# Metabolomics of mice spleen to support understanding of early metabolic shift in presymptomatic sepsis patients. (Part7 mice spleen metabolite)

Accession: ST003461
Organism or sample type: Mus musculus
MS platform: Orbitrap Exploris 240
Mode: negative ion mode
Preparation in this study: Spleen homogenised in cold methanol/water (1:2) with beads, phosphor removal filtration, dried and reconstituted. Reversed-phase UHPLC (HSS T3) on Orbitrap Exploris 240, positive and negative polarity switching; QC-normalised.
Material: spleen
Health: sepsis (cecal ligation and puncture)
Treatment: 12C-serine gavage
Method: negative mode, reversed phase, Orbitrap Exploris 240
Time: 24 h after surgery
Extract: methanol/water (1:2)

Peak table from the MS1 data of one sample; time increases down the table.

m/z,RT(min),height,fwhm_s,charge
510.083,9.08,4.9e4,4,-
210.867,9.10,6.0e4,77,-
455.188,9.11,6.5e4,10,-
443.332,9.14,1.7e5,4,1
532.220,9.14,8.2e4,4,-
542.249,9.14,7.9e4,3,-
544.819,9.16,5.5e4,39,-
293.179,9.17,6.4e4,6,-
416.151,9.17,5.6e4,5,-
567.157,9.17,5.3e4,4,-
489.214,9.18,1.6e5,4,-
223.901,9.18,1.2e5,15,-
557.202,9.18,1.1e5,4,-
506.204,9.18,8.8e4,3,-
206.855,9.20,5.5e4,16,-
709.991,9.26,1.5e5,4,-
431.107,9.26,8.5e4,3,-
699.962,9.26,8.4e4,3,-
520.162,9.26,8.2e4,7,-
510.133,9.26,7.7e4,5,-
564.060,9.26,5.8e4,3,-
619.766,9.26,4.9e4,31,-
408.101,9.27,4.0e5,4,1
421.078,9.27,2.0e5,4,-
418.130,9.27,1.1e5,3,-
480.103,9.27,1.0e5,4,-
373.204,9.27,1.0e5,4,-
402.066,9.27,7.3e4,3,-
436.046,9.27,6.9e4,3,-
434.049,9.27,6.4e4,3,-
423.075,9.27,6.3e4,3,-
476.088,9.27,5.0e4,3,-
219.951,9.28,9.9e4,11,-
470.074,9.28,8.4e4,4,-
312.837,9.28,5.4e4,26,-
250.145,9.30,9.8e4,3,-
371.292,9.31,6.4e4,3,-
216.883,9.33,5.7e4,60,-
288.936,9.37,5.0e4,103,-
292.869,9.38,6.1e4,38,-
257.920,9.40,5.0e4,43,-
529.306,9.42,2.8e5,4,1
492.195,9.42,1.6e5,10,1
361.167,9.42,8.7e4,4,-
378.157,9.42,7.9e4,3,-
607.090,9.43,8.2e4,6,-
502.224,9.43,5.4e4,8,-
393.172,9.44,2.8e5,7,-
410.162,9.44,1.2e5,6,-
461.160,9.44,1.2e5,8,1
471.115,9.44,1.2e5,7,-
484.163,9.44,1.1e5,10,1
539.102,9.44,9.3e4,6,-
482.166,9.45,1.8e5,8,-
675.078,9.45,5.3e4,8,-
209.919,9.46,5.3e4,9,-
223.902,9.48,1.3e5,8,-
505.173,9.48,6.7e4,9,-
394.175,9.48,6.6e4,8,-
573.332,9.49,2.3e5,4,1
102.934,9.52,8.8e4,35,-
617.358,9.54,1.3e5,4,1
666.060,9.57,6.5e4,5,-
661.385,9.58,8.7e4,4,-
538.316,9.58,6.6e4,4,-
223.901,9.61,1.3e5,7,-
705.411,9.62,5.2e4,3,-
219.951,9.63,1.1e5,18,-
223.901,9.65,1.1e5,6,-
393.894,9.68,5.6e4,315,-
219.950,9.72,8.3e4,4,-
212.921,9.74,5.3e4,42,-
175.962,9.76,5.5e4,44,-
223.901,9.77,1.1e5,9,-
312.837,9.77,1.0e5,3,-
754.740,9.77,5.0e4,68,-
219.951,9.81,1.2e5,8,-
462.878,9.88,1.0e5,25,-
256.868,9.89,5.3e4,42,-
200.859,9.93,1.2e5,3,-
212.921,9.93,6.0e4,9,-
284.878,9.93,5.3e4,24,-
223.902,9.94,1.3e5,20,-
199.851,9.94,5.0e4,4,-
175.962,9.95,5.9e4,7,-
219.951,9.96,1.2e5,9,-
353.849,9.97,6.0e4,14,-
596.010,9.98,2.3e5,4,1
102.934,9.98,8.2e4,37,-
619.016,9.98,7.3e4,3,-
305.860,9.99,5.1e4,73,-
588.331,10.02,2.5e5,5,1
564.331,10.02,1.9e5,5,1
219.951,10.02,1.0e5,7,-
151.884,10.02,5.9e4,19,-
407.187,10.04,1.4e5,7,1
475.175,10.04,6.7e4,5,-
328.098,10.05,3.7e5,4,1
341.076,10.05,1.2e5,4,-
390.098,10.05,8.5e4,3,-
